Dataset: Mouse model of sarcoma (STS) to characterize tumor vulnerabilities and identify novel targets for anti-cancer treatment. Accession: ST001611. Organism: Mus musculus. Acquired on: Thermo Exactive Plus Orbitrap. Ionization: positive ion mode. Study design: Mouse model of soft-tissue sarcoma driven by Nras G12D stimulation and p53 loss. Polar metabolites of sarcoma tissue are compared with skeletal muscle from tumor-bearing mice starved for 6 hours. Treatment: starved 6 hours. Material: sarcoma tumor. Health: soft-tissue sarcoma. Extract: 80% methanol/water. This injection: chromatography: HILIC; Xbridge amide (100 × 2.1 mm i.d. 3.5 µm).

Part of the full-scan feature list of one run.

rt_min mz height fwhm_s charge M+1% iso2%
10.77 199.132 4.9e4 9 - - -
10.77 231.077 3.2e4 22 - - -
10.77 393.195 2.9e4 12 - - -
10.79 74.097 2.1e5 9 - - -
10.79 219.083 1.3e5 25 1 9 -
10.79 151.626 7.3e4 12 - - -
10.79 357.225 3.5e4 17 - - -
10.79 98.060 3.0e4 30 - - -
10.79 387.170 2.4e4 18 - - -
10.79 238.115 2.2e4 16 - - -
10.79 254.093 2.2e4 16 - - -
10.82 114.092 3.8e5 63 - - -
10.82 235.057 7.7e4 19 - - -
10.82 243.678 3.7e4 18 - - -
10.82 317.060 3.6e4 22 - - -
10.82 134.081 2.3e4 18 - - -
10.91 155.974 4.8e4 49 - - -
10.91 175.095 2.9e4 14 - - -
10.93 130.050 3.9e4 111 - - -
10.96 118.082 3.0e4 46 - - -
11.03 298.188 1.0e5 21 1 15 -
11.03 369.225 2.2e4 13 - - -
11.11 146.060 4.5e5 79 - - -
11.13 136.062 2.7e5 133 - - -
11.16 118.083 3.2e4 12 - - -
11.21 206.152 1.0e5 20 2 27 -
11.34 124.025 4.2e5 30 - - -
11.39 116.986 4.4e5 72 - - -
11.76 118.082 3.1e4 35 - - -
11.81 142.134 1.0e5 49 1 8 -
12.07 118.082 3.3e4 41 - - -
12.41 124.025 5.2e5 10 - - -
